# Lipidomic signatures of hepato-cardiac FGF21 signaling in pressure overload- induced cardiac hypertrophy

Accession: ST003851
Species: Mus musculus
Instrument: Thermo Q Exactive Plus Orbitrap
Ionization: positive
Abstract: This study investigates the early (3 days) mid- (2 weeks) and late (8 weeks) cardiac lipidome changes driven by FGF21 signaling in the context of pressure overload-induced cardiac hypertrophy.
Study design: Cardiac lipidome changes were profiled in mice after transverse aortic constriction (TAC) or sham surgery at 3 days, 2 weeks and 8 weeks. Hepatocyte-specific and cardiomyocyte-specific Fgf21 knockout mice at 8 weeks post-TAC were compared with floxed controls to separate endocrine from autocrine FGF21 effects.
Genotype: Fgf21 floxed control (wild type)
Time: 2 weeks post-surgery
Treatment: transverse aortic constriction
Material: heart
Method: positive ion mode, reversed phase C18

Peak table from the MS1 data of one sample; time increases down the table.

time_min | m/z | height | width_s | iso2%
2.36 | 225.2089 | 2.0e5 | 50 | -
2.39 | 484.4363 | 1.4e5 | 4 | -
2.39 | 695.5574 | 1.0e5 | 5 | -
2.42 | 422.3629 | 1.2e5 | 5 | -
2.44 | 452.3865 | 8.0e4 | 4 | -
2.48 | 503.8584 | 8.7e4 | 4 | -
2.48 | 972.4738 | 7.8e4 | 4 | -
2.49 | 328.3211 | 1.5e6 | 5 | -
2.49 | 525.8719 | 1.7e5 | 5 | -
2.49 | 885.3684 | 1.3e5 | 4 | -
2.49 | 544.3924 | 1.3e5 | 4 | -
2.49 | 930.4273 | 1.2e5 | 5 | -
2.49 | 902.3954 | 9.7e4 | 4 | -
2.50 | 558.4079 | 8.5e4 | 4 | -
2.50 | 448.3786 | 7.0e4 | 6 | -
2.51 | 369.3514 | 1.6e5 | 5 | -
2.52 | 641.5291 | 1.7e5 | 5 | -
2.52 | 655.5448 | 1.5e5 | 5 | -
2.53 | 340.3935 | 1.6e5 | 6 | -
2.57 | 211.1935 | 1.7e5 | 51 | -
2.58 | 390.3035 | 2.7e5 | 4 | -
2.58 | 477.4088 | 1.7e5 | 4 | -
2.58 | 492.4262 | 1.5e5 | 5 | -
2.58 | 450.3791 | 1.4e5 | 5 | -
2.58 | 491.4244 | 7.2e4 | 4 | -
2.58 | 435.3616 | 7.0e4 | 4 | -
2.59 | 455.3345 | 3.3e5 | 5 | -
2.59 | 478.4107 | 3.1e5 | 5 | -
2.59 | 415.3419 | 1.8e5 | 5 | -
2.59 | 310.3102 | 7.3e4 | 5 | -
2.60 | 284.2945 | 2.0e5 | 5 | -
2.60 | 239.2246 | 9.5e4 | 50 | -
2.62 | 574.3849 | 1.2e5 | 6 | -
2.62 | 512.3952 | 8.9e4 | 5 | -
2.63 | 454.4256 | 1.6e5 | 5 | -
2.65 | 466.3680 | 6.7e5 | 5 | -
2.65 | 456.4048 | 3.0e5 | 9 | -
2.65 | 525.8716 | 8.7e4 | 5 | -
2.65 | 349.2734 | 7.9e4 | 6 | -
2.66 | 578.4183 | 2.3e5 | 6 | -
2.69 | 482.4202 | 1.1e5 | 9 | -
2.71 | 458.4720 | 3.5e5 | 6 | -
2.71 | 628.1952 | 2.9e5 | 5 | 30
2.71 | 656.2264 | 9.1e4 | 5 | -
2.75 | 598.4107 | 2.1e5 | 4 | -
2.75 | 450.3942 | 1.4e5 | 6 | -
2.77 | 468.4412 | 2.0e5 | 5 | -
2.85 | 604.4339 | 9.9e4 | 9 | -
2.89 | 458.4205 | 1.3e5 | 7 | -
2.90 | 450.4307 | 8.7e5 | 6 | -
2.90 | 511.2561 | 1.2e5 | 8 | -
2.92 | 468.4414 | 1.3e5 | 6 | -
2.92 | 330.2637 | 7.1e4 | 234 | -
2.93 | 443.2682 | 7.3e5 | 7 | -
2.93 | 769.6483 | 7.2e5 | 5 | 11
2.93 | 801.5770 | 5.9e5 | 5 | 10
2.93 | 746.5962 | 5.9e5 | 5 | -
2.93 | 557.4439 | 4.6e5 | 4 | -
2.93 | 427.2907 | 3.1e5 | 7 | 12
2.93 | 742.6370 | 2.6e5 | 5 | -
2.93 | 437.1936 | 2.3e5 | 5 | -
2.93 | 175.9546 | 2.2e5 | 5 | -
2.93 | 184.9856 | 2.0e5 | 8 | -
2.93 | 763.5663 | 1.9e5 | 5 | -
2.93 | 174.9568 | 1.7e5 | 5 | -
2.93 | 229.2274 | 1.6e5 | 8 | -
2.93 | 818.5672 | 1.5e5 | 5 | -
2.93 | 785.5997 | 1.1e5 | 5 | -
2.93 | 838.5603 | 1.1e5 | 6 | -
2.93 | 741.5829 | 1.0e5 | 5 | -
2.93 | 791.5476 | 1.0e5 | 5 | -
2.93 | 460.2584 | 9.9e4 | 5 | -
2.93 | 290.1596 | 8.9e4 | 8 | -
2.93 | 202.9735 | 8.9e4 | 5 | -
2.93 | 463.3375 | 8.6e4 | 5 | -
2.93 | 201.9757 | 7.5e4 | 5 | -
2.96 | 359.3155 | 7.7e5 | 6 | -
2.96 | 341.3048 | 5.7e5 | 6 | -
2.96 | 770.5362 | 3.7e5 | 5 | -
2.96 | 376.3422 | 3.0e5 | 6 | -
2.96 | 768.6515 | 1.8e5 | 5 | -
2.96 | 453.2538 | 1.6e5 | 8 | -
2.96 | 186.9810 | 8.5e4 | 8 | -
2.96 | 792.5182 | 8.3e4 | 5 | -
2.96 | 334.1855 | 8.0e4 | 8 | -
2.96 | 382.3313 | 7.2e4 | 7 | -
2.97 | 783.6639 | 6.2e5 | 7 | 11
2.97 | 782.6673 | 1.3e5 | 6 | -
2.99 | 330.3365 | 7.2e4 | 271 | -
3.00 | 571.4299 | 7.6e4 | 4 | -
3.04 | 436.3422 | 1.9e6 | 5 | 4
3.04 | 478.3891 | 1.7e6 | 4 | 5
3.04 | 450.3577 | 1.3e6 | 4 | -
3.04 | 492.4048 | 1.2e6 | 4 | -
3.04 | 413.2662 | 6.1e5 | 5 | -
3.04 | 464.3736 | 3.3e5 | 5 | -
3.04 | 195.1227 | 1.4e5 | 8 | -
3.04 | 435.3218 | 8.2e4 | 3 | -
3.04 | 167.0340 | 7.5e4 | 3 | -
3.07 | 351.2892 | 8.3e4 | 4 | -
3.08 | 527.4037 | 6.9e4 | 4 | -
3.09 | 394.3678 | 2.8e5 | 4 | -
3.09 | 539.4424 | 1.2e5 | 4 | -
3.11 | 844.6724 | 7.3e4 | 3 | -
3.13 | 371.3152 | 4.2e5 | 5 | -
3.13 | 416.3731 | 2.1e5 | 6 | -
3.13 | 538.4231 | 1.7e5 | 8 | -
3.13 | 430.3888 | 1.6e5 | 15 | -
3.13 | 566.4180 | 1.2e5 | 6 | -
3.16 | 483.4148 | 8.4e4 | 3 | -
3.16 | 500.3709 | 7.0e4 | 136 | -
3.16 | 772.5483 | 7.0e4 | 4 | -
3.17 | 494.3599 | 2.2e5 | 6 | -
3.17 | 489.8701 | 7.7e4 | 3 | -
3.19 | 667.4600 | 1.3e5 | 5 | -
3.21 | 195.1226 | 1.5e5 | 12 | -
3.21 | 800.6453 | 1.1e5 | 4 | -
3.22 | 479.3724 | 9.4e4 | 4 | -
3.24 | 679.3639 | 1.7e6 | 4 | -
3.24 | 665.3483 | 9.6e5 | 4 | -
3.24 | 694.3997 | 8.0e5 | 4 | -
3.24 | 643.2923 | 4.6e5 | 4 | -
3.24 | 736.4098 | 3.2e5 | 4 | -
3.24 | 736.4457 | 2.6e5 | 4 | -
3.24 | 858.5275 | 9.1e4 | 4 | -
3.26 | 496.3760 | 1.3e5 | 6 | -
3.26 | 693.5777 | 1.3e5 | 4 | -
3.27 | 822.5646 | 5.1e5 | 4 | -
3.28 | 486.5032 | 4.5e5 | 5 | -
3.28 | 820.5489 | 2.2e5 | 5 | -
3.30 | 458.4203 | 7.4e5 | 4 | -
3.30 | 227.2060 | 8.5e4 | 48 | -
3.30 | 844.6721 | 8.1e4 | 3 | -
3.31 | 756.6193 | 2.1e5 | 3 | -
3.33 | 490.4252 | 3.4e5 | 6 | -
3.33 | 560.4230 | 1.7e5 | 3 | -
3.33 | 574.4385 | 1.1e5 | 3 | -
3.33 | 526.4104 | 1.0e5 | 4 | -
3.33 | 667.4605 | 8.2e4 | 4 | -
3.34 | 411.3439 | 1.8e5 | 4 | -
3.34 | 651.6031 | 9.7e4 | 5 | -
3.34 | 312.3254 | 8.4e4 | 4 | -
3.34 | 462.3060 | 8.4e4 | 204 | -
3.34 | 406.3885 | 8.3e4 | 4 | -
3.35 | 662.4097 | 1.4e5 | 3 | -
3.35 | 213.1905 | 7.8e4 | 101 | -
3.35 | 290.2835 | 7.5e4 | 3 | -
3.35 | 676.4255 | 7.1e4 | 3 | -
3.35 | 422.3838 | 6.9e4 | 44 | -
3.36 | 759.5646 | 9.4e5 | 4 | 29
3.36 | 550.4829 | 9.3e4 | 4 | -
3.36 | 580.4333 | 9.1e4 | 7 | -
3.36 | 463.3777 | 7.3e4 | 4 | -
3.36 | 881.5885 | 7.3e4 | 3 | -
3.37 | 450.3937 | 3.4e5 | 4 | -
3.40 | 195.1227 | 1.4e5 | 11 | -
3.40 | 780.5180 | 1.3e5 | 5 | -
3.41 | 512.4677 | 7.1e4 | 5 | -
3.43 | 211.1934 | 2.2e5 | 102 | -
3.43 | 576.4189 | 1.1e5 | 4 | -
3.43 | 800.6463 | 1.1e5 | 5 | -
3.43 | 798.5652 | 8.7e4 | 6 | -
3.44 | 712.5940 | 3.0e5 | 4 | -
3.44 | 546.4082 | 3.0e5 | 4 | -
3.44 | 560.4237 | 1.5e5 | 4 | -
3.44 | 459.3027 | 7.8e4 | 4 | -
3.45 | 584.4529 | 1.5e5 | 4 | -
3.48 | 368.4248 | 1.3e6 | 7 | 3
3.48 | 458.4205 | 3.2e5 | 5 | -
3.48 | 225.2090 | 2.5e5 | 103 | -
3.48 | 239.2246 | 1.1e5 | 102 | -
3.49 | 838.5597 | 2.2e5 | 10 | -
3.49 | 820.5492 | 1.6e5 | 8 | -
3.52 | 385.2734 | 9.1e5 | 5 | -
3.52 | 749.5461 | 7.3e4 | 4 | -
3.54 | 884.5439 | 7.0e5 | 5 | 16
3.54 | 774.5645 | 4.2e5 | 6 | 13
3.54 | 702.2137 | 3.3e5 | 4 | -
3.54 | 889.4993 | 2.6e5 | 5 | -
3.54 | 867.5176 | 1.3e5 | 5 | -
3.54 | 912.5753 | 1.1e5 | 5 | -
3.54 | 926.5907 | 7.2e4 | 4 | -
3.56 | 497.4675 | 1.5e6 | 4 | -
3.56 | 580.4340 | 1.1e6 | 7 | 6
3.56 | 410.3625 | 1.1e6 | 4 | -
3.56 | 511.4833 | 7.6e5 | 4 | -
3.56 | 455.4204 | 5.1e5 | 4 | -
3.56 | 606.4495 | 4.6e5 | 7 | -
3.56 | 469.4362 | 3.0e5 | 4 | -
3.56 | 756.6193 | 1.4e5 | 5 | -
3.56 | 154.1225 | 1.2e5 | 5 | -
3.56 | 759.5646 | 7.7e4 | 4 | -
3.56 | 602.4156 | 7.6e4 | 6 | -
3.57 | 668.5673 | 5.0e5 | 4 | -
3.57 | 772.5489 | 1.2e5 | 9 | -
3.57 | 312.3256 | 1.1e5 | 4 | -
3.59 | 484.4361 | 1.8e5 | 9 | -
3.59 | 446.3989 | 1.4e5 | 5 | -
3.59 | 337.2730 | 1.3e5 | 6 | -
3.59 | 335.2573 | 1.1e5 | 5 | -
3.59 | 786.5281 | 8.8e4 | 5 | -
3.60 | 705.5779 | 1.0e5 | 4 | -
3.61 | 790.5593 | 1.0e5 | 10 | -
3.61 | 510.4519 | 9.8e4 | 9 | -
3.64 | 796.5485 | 7.5e4 | 11 | -
3.66 | 478.4258 | 2.8e5 | 5 | -
3.70 | 860.5445 | 2.0e5 | 4 | -
3.70 | 361.2734 | 1.3e5 | 5 | -
3.70 | 865.5001 | 7.9e4 | 5 | -
3.71 | 338.3413 | 1.3e6 | 5 | -
3.71 | 712.5940 | 1.8e5 | 4 | -
3.71 | 850.5969 | 8.8e4 | 5 | -
3.73 | 497.4237 | 6.9e4 | 4 | -
3.74 | 410.3181 | 5.9e5 | 4 | -
3.74 | 468.3715 | 1.4e5 | 5 | -
3.75 | 624.5419 | 6.5e5 | 4 | -
3.77 | 886.5603 | 1.5e5 | 5 | -
3.77 | 387.2894 | 1.2e5 | 5 | -
3.77 | 891.5155 | 7.8e4 | 4 | -
3.79 | 473.2649 | 1.9e5 | 51 | -
3.81 | 404.2640 | 1.2e5 | 204 | -
3.81 | 366.2482 | 1.0e5 | 204 | -
3.81 | 362.2532 | 1.0e5 | 111 | -
3.81 | 422.2749 | 7.2e4 | 106 | -
3.81 | 434.2748 | 7.0e4 | 183 | -
3.82 | 841.4997 | 4.0e5 | 5 | 14
3.82 | 784.5285 | 2.1e5 | 8 | -
3.82 | 878.5914 | 1.3e5 | 4 | -
3.82 | 360.2378 | 1.2e5 | 207 | -
3.82 | 920.6383 | 9.5e4 | 5 | -
3.83 | 836.5445 | 9.0e5 | 5 | -
3.83 | 337.2732 | 8.1e5 | 5 | -
3.83 | 385.2737 | 6.5e5 | 6 | -
3.83 | 864.5758 | 1.8e5 | 6 | -
3.83 | 819.5180 | 1.8e5 | 5 | -
3.83 | 195.1228 | 1.4e5 | 30 | -
3.83 | 863.4816 | 1.3e5 | 5 | -
3.83 | 418.2797 | 1.1e5 | 203 | -
3.83 | 597.4882 | 9.4e4 | 4 | -
3.83 | 801.5074 | 8.2e4 | 5 | -
3.84 | 673.5286 | 9.5e4 | 7 | -
3.87 | 521.4319 | 1.6e5 | 4 | -
3.87 | 511.4839 | 1.0e5 | 7 | -
3.87 | 424.3785 | 8.5e4 | 4 | -
3.88 | 808.5495 | 1.5e5 | 4 | -
3.89 | 665.5107 | 1.2e5 | 6 | -
3.89 | 593.4894 | 7.4e4 | 3 | -
3.90 | 826.5391 | 3.3e5 | 7 | 14
3.91 | 668.5679 | 1.7e5 | 5 | -
3.94 | 438.5035 | 7.8e4 | 5 | -
3.95 | 580.5156 | 7.2e5 | 4 | -
3.97 | 488.8818 | 7.3e4 | 4 | -
3.99 | 740.5230 | 9.3e4 | 6 | -
4.02 | 810.5438 | 2.0e5 | 7 | 83
4.02 | 752.5228 | 1.2e5 | 10 | -
4.03 | 962.7405 | 9.8e5 | 5 | 21
4.03 | 321.5846 | 4.2e5 | 5 | -
4.03 | 361.2732 | 1.5e5 | 5 | -
4.03 | 817.4995 | 8.1e4 | 6 | -
4.04 | 594.4496 | 2.5e5 | 7 | -
4.04 | 195.1226 | 1.4e5 | 6 | -
4.04 | 838.5598 | 1.4e5 | 13 | 29
4.04 | 374.2534 | 1.2e5 | 205 | -
4.04 | 618.4735 | 8.0e4 | 4 | -
4.06 | 385.2734 | 1.2e5 | 5 | -
4.06 | 810.5640 | 7.2e4 | 7 | -
4.08 | 344.2943 | 2.3e5 | 4 | -
4.08 | 750.5648 | 1.3e5 | 6 | -
4.08 | 886.5597 | 1.2e5 | 5 | -
4.08 | 566.4546 | 8.4e4 | 11 | -
4.09 | 856.5126 | 4.5e5 | 9 | 14
4.09 | 387.2890 | 1.2e5 | 6 | -
4.09 | 612.1636 | 7.4e4 | 7 | -
4.10 | 822.5649 | 2.3e5 | 18 | -
4.10 | 760.5279 | 1.6e5 | 8 | -
4.10 | 878.4946 | 7.8e4 | 8 | -
4.11 | 336.2596 | 7.4e5 | 5 | -
4.11 | 784.4915 | 1.7e5 | 7 | -
4.11 | 420.2954 | 7.1e4 | 204 | -
4.14 | 801.5528 | 1.8e5 | 5 | -
4.14 | 624.5411 | 1.7e5 | 5 | -
4.14 | 829.5839 | 9.4e4 | 4 | -
4.14 | 828.5641 | 9.0e4 | 4 | 35
4.14 | 842.5789 | 6.9e4 | 3 | -
4.15 | 470.4719 | 8.2e4 | 3 | -
4.16 | 424.3336 | 1.6e5 | 4 | -
4.16 | 830.5898 | 1.0e5 | 7 | -
4.18 | 337.2730 | 1.5e6 | 6 | -
4.18 | 788.5440 | 6.7e5 | 6 | 9
4.18 | 793.4996 | 3.8e5 | 5 | -
4.18 | 771.5178 | 2.3e5 | 5 | -
4.18 | 882.5285 | 1.5e5 | 9 | -
4.18 | 816.5754 | 1.4e5 | 5 | -
4.18 | 815.4813 | 1.3e5 | 5 | -
4.18 | 753.5071 | 1.1e5 | 5 | -
4.18 | 872.6381 | 8.3e4 | 6 | -
4.18 | 858.6222 | 8.2e4 | 6 | -
4.20 | 766.4814 | 3.1e5 | 5 | -
4.21 | 536.4891 | 6.8e5 | 4 | -
4.22 | 776.5812 | 2.3e5 | 6 | -
4.24 | 195.1227 | 1.5e5 | 7 | -
4.25 | 802.5389 | 1.1e6 | 7 | 13
4.25 | 768.4975 | 1.2e5 | 5 | -
4.25 | 774.5651 | 1.1e5 | 12 | -
4.26 | 786.5442 | 9.0e4 | 9 | -
4.26 | 824.5211 | 6.9e4 | 8 | -
4.27 | 852.5545 | 1.3e6 | 6 | 15
4.27 | 868.5853 | 1.0e5 | 8 | -
4.27 | 874.5392 | 7.6e4 | 10 | -
4.29 | 496.4727 | 2.1e5 | 6 | -
4.30 | 796.5492 | 2.2e5 | 7 | -
4.30 | 806.5698 | 1.4e5 | 31 | -
4.32 | 707.5940 | 1.8e6 | 5 | 11
4.32 | 354.2999 | 1.8e6 | 5 | -
4.32 | 778.5387 | 7.6e5 | 9 | -
4.32 | 195.1227 | 1.4e5 | 5 | -
4.33 | 412.3056 | 4.4e5 | 5 | -
4.33 | 820.5489 | 8.5e4 | 8 | -
4.35 | 1006.7665 | 1.4e6 | 6 | 20
4.35 | 832.5125 | 3.7e5 | 10 | 13
4.35 | 336.2596 | 2.8e5 | 5 | -
4.35 | 736.5277 | 1.5e5 | 14 | -
4.36 | 623.5036 | 2.9e5 | 5 | -
4.36 | 900.5597 | 2.1e5 | 5 | -
4.36 | 905.5152 | 1.1e5 | 5 | -
4.36 | 597.4878 | 1.1e5 | 5 | -
4.36 | 883.5327 | 1.0e5 | 6 | -
4.36 | 608.4649 | 9.4e4 | 8 | -
4.38 | 478.4252 | 1.5e5 | 6 | -
4.38 | 850.5955 | 1.0e5 | 14 | -
4.39 | 752.5225 | 2.0e5 | 11 | -
4.40 | 340.3204 | 4.4e5 | 5 | -
4.40 | 848.5795 | 1.1e5 | 11 | -
4.42 | 787.5957 | 1.9e5 | 6 | 24
4.42 | 691.5381 | 1.3e5 | 6 | -
4.43 | 580.5142 | 1.5e5 | 5 | -
4.45 | 823.6047 | 1.3e6 | 5 | 13
4.45 | 412.3054 | 6.5e5 | 6 | -
4.45 | 693.5411 | 3.5e5 | 5 | -
4.45 | 766.5381 | 9.5e4 | 7 | -
4.46 | 514.5344 | 5.6e5 | 7 | -
4.46 | 195.1225 | 1.5e5 | 9 | -
4.46 | 692.4650 | 1.3e5 | 6 | -
4.46 | 935.5129 | 1.0e5 | 7 | -
4.47 | 850.5352 | 9.0e5 | 7 | 9
4.47 | 424.4872 | 3.2e5 | 123 | -
4.47 | 776.2324 | 1.7e5 | 5 | 49
4.47 | 742.4810 | 1.0e5 | 7 | -
4.47 | 886.6069 | 9.3e4 | 4 | -
4.47 | 432.2953 | 9.2e4 | 204 | -
4.49 | 760.4915 | 1.6e5 | 8 | -
4.51 | 599.5037 | 5.9e5 | 6 | -
4.51 | 810.5074 | 4.9e5 | 6 | 14
4.51 | 876.5595 | 4.0e5 | 6 | 16
4.51 | 618.4648 | 3.0e5 | 5 | -
4.51 | 881.5149 | 1.9e5 | 6 | -
4.51 | 859.5328 | 1.7e5 | 6 | -
4.51 | 632.4805 | 1.6e5 | 6 | -
4.51 | 866.5906 | 1.4e5 | 23 | -
4.51 | 475.2974 | 7.9e4 | 4 | -
4.51 | 832.4892 | 7.2e4 | 4 | -
4.51 | 576.4183 | 7.1e4 | 4 | -
4.52 | 728.5230 | 7.1e5 | 9 | 9
4.54 | 522.4648 | 1.3e6 | 5 | -
4.55 | 536.4805 | 8.8e5 | 5 | -
4.55 | 435.3597 | 4.7e5 | 5 | -
4.55 | 492.4622 | 4.6e5 | 5 | -
4.55 | 838.5595 | 4.4e5 | 7 | 13
4.55 | 385.2735 | 2.3e5 | 6 | -
4.55 | 480.4177 | 2.0e5 | 5 | -
4.55 | 494.4333 | 1.5e5 | 5 | -
4.55 | 562.5408 | 7.6e4 | 4 | -
4.56 | 339.2889 | 3.3e5 | 7 | -
4.56 | 843.5150 | 1.3e5 | 6 | -
4.56 | 808.5128 | 1.0e5 | 12 | -
4.56 | 821.5336 | 7.0e4 | 5 | -
4.58 | 752.5383 | 2.7e5 | 5 | -
4.58 | 723.4866 | 1.7e5 | 4 | -
4.58 | 710.4915 | 1.4e5 | 5 | -
4.58 | 766.5541 | 1.3e5 | 5 | -
4.58 | 724.5070 | 9.6e4 | 5 | -
4.58 | 647.4227 | 7.8e4 | 3 | -
4.59 | 717.5548 | 6.1e5 | 6 | -
4.59 | 176.1392 | 7.6e4 | 32 | -
4.61 | 806.5337 | 1.1e5 | 8 | -
4.64 | 608.4655 | 1.3e6 | 9 | 6
4.64 | 525.4993 | 6.5e5 | 4 | -
4.64 | 539.5150 | 3.5e5 | 4 | -
4.64 | 483.4521 | 2.2e5 | 4 | -
4.64 | 497.4677 | 1.3e5 | 4 | -
4.64 | 630.4470 | 9.7e4 | 9 | -
4.65 | 438.3939 | 4.9e5 | 5 | -
4.65 | 802.5386 | 4.4e5 | 8 | -
4.66 | 796.5488 | 2.6e5 | 8 | -
4.66 | 740.5229 | 1.5e5 | 13 | -
4.66 | 807.5734 | 7.3e4 | 33 | -
4.68 | 933.6321 | 2.1e5 | 7 | 19
4.68 | 863.5548 | 2.0e5 | 7 | -
4.68 | 647.5033 | 1.3e5 | 7 | -
4.68 | 947.6481 | 1.2e5 | 7 | -
